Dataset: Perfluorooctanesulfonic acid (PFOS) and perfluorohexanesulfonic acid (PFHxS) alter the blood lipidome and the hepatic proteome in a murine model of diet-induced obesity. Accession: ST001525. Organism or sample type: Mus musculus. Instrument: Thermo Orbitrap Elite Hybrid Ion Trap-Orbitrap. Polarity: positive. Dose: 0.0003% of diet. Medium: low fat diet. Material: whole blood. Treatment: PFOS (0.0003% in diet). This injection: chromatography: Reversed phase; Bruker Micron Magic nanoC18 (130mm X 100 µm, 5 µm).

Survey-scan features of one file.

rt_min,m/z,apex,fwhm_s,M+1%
45.26,783.166,1.3e5,25,61
45.33,383.331,4.6e4,62,28
45.39,577.126,6.9e5,33,42
45.39,519.139,5.0e5,33,34
45.39,505.088,1.1e5,37,-
45.39,850.250,4.5e4,25,79
45.39,857.184,4.0e4,29,-
45.39,858.185,3.5e4,29,66
45.46,889.232,5.2e6,25,88
45.46,929.224,2.2e6,25,85
45.46,707.168,1.8e6,33,64
45.46,543.100,1.0e6,24,38
45.46,815.213,1.0e6,25,73
45.46,651.144,7.2e5,29,54
45.46,924.269,7.1e5,25,84
45.46,1111.287,6.6e5,25,111
45.46,1037.268,6.4e5,25,98
45.46,521.118,6.3e5,24,29
45.46,963.249,6.0e5,25,91
45.46,873.201,5.6e5,25,77
45.46,667.176,4.8e5,29,-
45.46,1185.305,3.4e5,25,114
45.46,832.239,3.3e5,29,72
45.46,702.213,3.1e5,25,56
45.46,741.194,2.0e5,20,65
45.46,837.194,2.0e5,25,71
45.46,781.186,1.8e5,20,58
45.46,1151.279,1.8e5,25,109
45.46,1077.260,1.7e5,25,105
45.46,669.174,1.7e5,29,-
45.46,906.257,1.6e5,29,84
45.46,1003.242,1.5e5,25,90
45.46,1259.324,1.5e5,25,112
45.46,799.181,1.4e5,25,70
45.46,855.205,1.4e5,25,75
45.46,911.213,1.2e5,25,87
45.46,593.157,1.0e5,25,50
45.46,1225.297,1.0e5,25,114
45.46,653.124,9.0e4,29,52
45.46,725.163,8.5e4,20,62
45.46,1146.323,7.0e4,25,112
45.46,1072.305,6.6e4,29,102
45.46,947.218,5.7e4,25,92
45.46,998.286,5.6e4,25,93
45.46,595.136,5.3e4,25,47
45.46,727.142,5.2e4,29,56
45.46,1334.344,5.1e4,25,91
45.46,685.186,5.0e4,20,56
45.46,913.192,5.0e4,25,-
45.46,914.191,4.9e4,25,66
45.46,711.111,4.6e4,29,-
45.46,776.231,4.5e4,29,-
45.46,1299.316,4.4e4,20,112
45.46,1021.237,4.4e4,25,85
45.46,527.159,3.9e4,33,32
45.46,1220.342,3.8e4,29,102
45.46,1333.343,3.6e4,29,-
45.46,639.090,3.5e4,49,41
45.46,914.213,3.5e4,20,37
45.46,986.232,3.5e4,20,61
45.46,985.231,3.3e4,20,-
45.46,562.144,3.2e4,24,43
45.46,1096.256,3.2e4,25,84
45.53,576.160,3.7e4,24,-
45.53,524.114,3.7e4,29,-
45.80,483.133,1.0e5,20,24
45.80,543.135,4.7e4,49,-
46.14,364.357,8.7e4,21,24
46.28,832.238,1.6e5,74,69
46.28,1078.261,9.5e4,82,-
46.28,837.194,8.8e4,74,74
46.28,1003.241,7.2e4,74,87
46.35,906.257,8.5e4,62,85
46.35,911.212,5.6e4,78,87
46.35,1228.297,4.3e4,86,-
46.35,1155.276,3.9e4,86,-
46.35,1220.342,3.4e4,62,-
46.35,998.286,3.4e4,62,98
46.35,1301.316,3.4e4,114,-
46.48,527.158,5.9e4,42,39
46.63,480.206,1.1e5,49,23
46.63,381.298,3.6e4,24,-
46.70,764.572,1.9e5,20,49
46.75,702.213,1.5e6,24,56
46.75,663.453,1.4e6,106,37
46.75,617.118,7.1e5,45,42
46.75,595.136,3.5e5,24,46
46.75,612.163,2.2e5,24,43
46.75,653.124,8.4e4,20,44
46.75,1146.323,6.3e4,62,92
46.75,1221.343,4.1e4,58,-
46.75,724.142,3.7e4,41,-
46.75,1299.316,3.2e4,70,-
46.82,710.166,1.0e6,53,-
46.82,1152.279,1.3e5,74,92
46.82,685.434,7.4e4,58,-
46.82,1225.297,6.5e4,82,112
46.82,1080.259,5.1e4,86,-
47.24,429.089,5.2e7,21,42
47.24,355.070,3.8e7,21,36
47.24,445.120,1.8e7,16,44
47.24,707.168,6.9e6,53,64
47.24,667.176,3.9e6,16,58
47.24,359.028,3.8e6,25,21
47.24,651.144,2.3e6,25,51
47.24,373.098,2.2e6,16,3
47.24,358.067,1.2e6,16,-
47.24,433.082,7.0e5,25,11
47.24,711.163,3.0e5,53,35
47.24,374.097,2.2e5,16,9
47.24,401.984,2.2e5,61,-
47.24,685.185,2.1e5,20,56
47.24,463.130,2.0e5,16,23
47.24,449.113,2.0e5,16,12
47.24,607.390,1.8e5,98,34
47.24,402.982,1.4e5,201,-
47.24,382.045,1.2e5,16,-
47.24,402.964,1.2e5,197,-
47.24,364.357,1.1e5,16,-
47.24,706.208,8.1e4,25,-
47.24,362.024,7.1e4,29,-
47.24,723.141,6.9e4,78,-
47.24,368.992,6.9e4,16,-
47.24,369.122,6.5e4,57,28
47.24,413.058,5.9e4,29,43
47.24,551.327,5.1e4,94,37
47.24,448.099,5.1e4,101,-
47.24,374.079,4.5e4,25,-
47.24,495.265,4.4e4,94,26
47.24,449.096,3.7e4,130,-
47.31,373.103,7.8e4,53,-
47.44,557.152,5.7e4,53,43
47.51,615.139,1.2e6,24,50
47.51,934.219,1.9e5,61,34
47.51,1151.278,1.1e5,28,-
47.51,1077.260,9.7e4,24,-
47.51,929.263,7.8e4,61,-
47.51,1079.259,7.6e4,28,-
47.51,906.257,6.9e4,24,86
47.51,1227.297,6.3e4,20,-
47.51,1147.324,5.8e4,24,94
47.51,857.204,5.0e4,48,45
47.51,911.213,4.6e4,20,83
47.51,837.194,4.6e4,20,-
47.51,686.438,3.7e4,44,25
47.51,1222.342,3.4e4,32,-
47.51,914.191,3.3e4,20,78
47.51,913.191,3.3e4,24,-
47.51,1300.317,3.2e4,28,-
47.71,594.158,1.3e6,44,-
47.71,595.155,8.1e5,44,-
47.71,764.573,4.1e5,36,49
47.71,505.088,1.4e5,77,-
47.71,597.152,5.9e4,48,33
47.71,624.199,3.2e4,52,54
47.85,929.223,3.2e6,61,87
47.85,911.213,4.3e4,16,80
47.85,631.112,3.6e4,53,54
47.91,924.269,1.5e6,57,89
47.91,601.178,4.2e4,41,-
47.98,889.233,1.0e7,57,90
47.98,873.201,1.1e6,44,79
47.98,860.182,3.7e4,65,40
47.98,543.136,3.5e4,65,40
47.98,1008.361,3.5e4,32,80
48.11,364.357,7.9e4,25,-
48.25,857.185,1.3e5,65,72
48.45,776.231,1.3e6,44,68
48.59,742.195,2.8e6,40,-
48.59,743.193,2.2e6,32,41
48.59,725.163,7.6e5,36,58
48.59,417.039,4.7e4,36,-
48.65,783.185,1.4e6,49,-
48.65,785.182,2.0e5,53,-
48.92,617.118,1.3e6,45,46
48.92,595.137,8.0e5,60,-
48.92,650.178,8.1e4,48,54
48.92,598.134,6.3e4,65,-
48.92,636.162,3.8e4,45,47
49.13,415.073,5.3e4,28,-
49.13,621.113,3.1e4,53,-
49.33,352.340,9.7e5,57,14
49.33,358.067,5.9e5,48,-
49.33,596.137,3.2e5,65,59
49.33,612.165,3.0e5,53,48
49.40,373.104,5.5e4,105,-
49.47,476.175,6.8e4,69,26
49.53,400.985,7.3e5,119,-
49.53,478.190,6.6e5,44,19
49.53,537.535,2.0e5,108,34
49.53,727.143,7.4e4,79,-
49.53,489.092,6.2e4,128,-
49.59,475.003,2.7e5,148,-
49.59,420.992,5.2e4,72,27
49.66,489.056,1.6e6,116,29
49.66,432.086,1.2e6,64,4
49.66,362.024,6.5e4,83,-
49.66,460.951,4.2e4,120,42
49.73,445.120,1.7e7,63,44
49.73,360.028,5.4e5,67,-
49.73,361.025,3.8e5,71,-
49.73,449.113,2.0e5,59,14
49.80,467.102,5.1e6,47,40
49.80,557.151,1.6e5,36,39
49.80,476.003,8.5e4,148,-
49.80,492.052,8.0e4,83,-
49.80,471.095,4.7e4,35,-
49.80,569.384,3.7e4,35,-
49.87,610.184,7.7e6,63,56
49.87,577.126,4.3e6,59,51
49.87,531.407,4.8e5,103,30
49.87,418.995,3.1e5,132,24
49.87,565.566,1.9e5,68,33
49.87,357.072,1.7e5,43,-
49.87,639.628,8.4e4,72,46
49.87,401.341,7.9e4,71,31
49.87,563.110,4.0e4,59,55
49.87,547.402,3.6e4,44,-
49.94,593.157,3.6e6,55,52
49.94,615.139,1.7e6,32,41
49.94,505.089,2.3e5,44,33
49.94,549.022,1.2e5,151,-
49.94,552.226,9.4e4,59,28
49.94,541.120,8.6e4,35,36
49.94,1333.343,7.6e4,55,-
49.94,728.143,4.2e4,71,-
49.94,631.113,3.9e4,55,59
49.94,593.597,3.5e4,63,46
49.94,843.150,3.4e4,79,48
49.99,931.223,5.5e5,43,47
49.99,1185.306,4.8e5,59,112
49.99,1188.305,3.7e5,59,-
49.99,1259.325,2.7e5,59,122
49.99,1152.280,2.3e5,47,-
49.99,1263.322,1.4e5,59,57
49.99,707.168,1.2e5,39,-
49.99,1190.302,1.1e5,59,42
49.99,1335.343,9.5e4,59,-
49.99,931.202,8.9e4,35,62
49.99,1228.299,8.4e4,47,-
49.99,539.242,7.3e4,91,-
49.99,711.111,7.2e4,67,-
49.99,1301.318,7.2e4,47,90
49.99,623.040,5.7e4,128,-
49.99,448.099,5.2e4,63,-
49.99,1337.341,4.6e4,68,65
49.99,1156.278,4.4e4,39,-
49.99,709.165,4.1e4,87,-
49.99,729.140,3.9e4,72,-
49.99,988.211,3.7e4,71,69
49.99,639.072,3.7e4,87,48
49.99,1095.255,3.2e4,63,106
50.06,551.019,3.2e4,155,-
50.12,367.992,2.7e5,136,21
50.12,358.071,4.9e4,55,-
50.19,361.031,4.1e4,55,-
50.25,781.187,2.8e7,51,73
50.25,741.196,2.6e7,23,73
50.25,503.108,2.5e7,54,50
50.25,415.037,5.4e6,83,29
50.25,725.164,4.5e6,20,63
50.25,519.139,4.4e6,43,38
50.25,359.028,3.1e6,75,-
50.25,1111.287,9.3e5,59,111
50.25,929.224,8.8e5,47,83
50.25,1037.269,8.6e5,59,98
50.25,815.212,8.1e5,39,76
50.25,963.250,7.0e5,55,93
50.25,1187.305,5.6e5,59,-
50.25,507.101,4.5e5,47,22
50.25,563.074,4.4e5,164,46
50.25,855.205,3.7e5,75,74
50.25,1261.324,3.5e5,59,73
50.25,521.118,3.0e5,47,37
50.25,1153.279,2.4e5,39,64
50.25,1151.279,2.3e5,43,-
50.25,1189.303,2.3e5,59,-
50.25,1003.242,2.3e5,43,85
50.25,1077.261,2.2e5,43,95
50.25,637.092,2.1e5,87,52
50.25,447.100,2.1e5,59,-
50.25,579.106,1.9e5,103,45
50.25,536.165,1.8e5,59,33
50.25,653.124,1.8e5,55,50
50.25,431.069,1.8e5,47,26
50.25,667.175,1.6e5,43,50
50.25,799.181,1.4e5,35,66
50.25,1147.325,1.4e5,35,94
50.25,933.222,1.3e5,47,38
50.25,1225.298,1.3e5,39,119
50.25,357.049,1.2e5,63,-
50.25,1072.305,1.2e5,70,-
50.25,389.112,1.2e5,36,30
50.25,801.160,1.1e5,39,70
50.25,1334.344,1.0e5,59,-
50.25,537.227,1.0e5,91,23
50.25,382.044,9.5e4,71,20
50.25,767.136,9.0e4,35,58
50.25,477.000,8.5e4,108,30
50.25,1336.342,8.2e4,59,-
50.25,1299.317,7.4e4,39,124
50.25,433.047,7.3e4,39,21
50.25,841.152,7.3e4,47,81
50.25,399.005,7.2e4,67,33
50.25,1222.342,7.2e4,66,81
50.25,766.159,7.1e4,20,-
50.25,762.180,7.1e4,27,76
50.25,895.226,6.8e4,39,-
50.25,523.132,6.7e4,32,22
50.25,948.219,6.5e4,47,56
50.25,708.168,6.5e4,87,-
50.25,1075.304,6.4e4,75,55
50.25,550.022,6.4e4,124,-
50.25,767.173,6.3e4,39,69
50.25,758.221,5.9e4,75,-
50.25,947.218,5.7e4,55,-
50.25,496.201,5.7e4,87,-
50.25,1229.298,5.5e4,55,62
50.25,669.155,5.3e4,55,56
50.25,1022.237,5.3e4,59,90
50.25,419.030,5.2e4,76,-
50.25,413.058,5.1e4,71,-
50.25,987.211,4.9e4,39,-
50.25,860.325,4.9e4,16,77
50.25,906.257,4.6e4,75,72
50.25,1021.237,4.5e4,59,-
50.25,795.219,4.5e4,31,-
50.25,832.293,4.5e4,20,61
50.25,765.155,4.5e4,83,-
50.25,565.054,4.3e4,71,45
50.25,712.111,4.2e4,95,-
50.25,1295.362,4.1e4,83,-
50.25,765.212,3.8e4,24,74
50.25,752.195,3.8e4,35,-
50.25,1375.337,3.6e4,51,50
50.25,1062.229,3.5e4,47,-
50.25,449.096,3.4e4,67,-
50.25,1097.257,3.4e4,59,-
50.25,624.040,3.2e4,112,-
50.25,491.036,3.1e4,87,-
50.31,452.174,7.2e4,75,-
50.65,462.147,4.2e5,107,24
50.72,776.233,1.1e7,60,75
50.72,924.268,3.6e5,40,86
50.72,850.249,2.2e5,40,75
50.72,601.178,2.2e5,44,30
50.72,797.159,2.1e5,36,62
50.72,803.168,1.4e5,36,66
50.72,617.154,1.3e5,48,46
50.72,553.389,1.2e5,83,35
50.72,998.286,1.2e5,40,84
50.72,1073.306,1.1e5,70,95
50.72,1146.324,1.1e5,79,-
50.72,691.137,8.4e4,44,67
50.72,1149.323,7.3e4,75,58
50.72,686.181,7.2e4,40,50
50.72,1220.342,6.4e4,32,98
50.72,645.203,6.0e4,87,47
50.72,751.194,4.2e4,40,-
50.72,983.255,4.1e4,44,74
50.72,790.245,4.1e4,40,72
50.72,1296.362,3.8e4,75,66
50.72,982.254,3.7e4,71,-
50.72,702.213,3.6e4,40,68
50.72,759.222,3.5e4,44,-
50.72,764.178,3.5e4,40,52
50.72,834.218,3.4e4,40,70
50.77,811.602,1.5e5,48,-
50.77,761.589,1.0e5,57,33
50.77,784.583,7.8e4,52,52
50.77,814.630,4.6e4,52,40
50.84,464.143,6.5e4,107,-
50.91,603.139,3.8e4,95,51
50.98,758.570,6.8e5,52,41
50.98,788.614,3.2e5,57,48
50.98,810.599,3.0e5,52,-
50.98,760.586,2.1e5,57,-
50.98,782.567,1.9e5,52,50
50.98,786.598,1.4e5,52,46
50.98,753.613,6.8e4,57,51
50.98,780.551,4.3e4,52,-
50.98,732.554,3.6e4,52,39
51.04,734.570,9.0e4,52,44
51.48,352.340,8.3e5,41,22
52.23,393.086,3.4e4,23,10
52.38,451.164,2.8e5,57,19
52.81,473.146,1.2e5,57,15
52.84,369.351,1.7e5,115,27
52.84,395.102,8.8e4,93,13
53.01,520.339,7.8e4,54,-
53.44,778.231,5.1e5,82,47
54.07,430.089,1.3e5,9,-
54.07,356.070,4.9e4,9,8
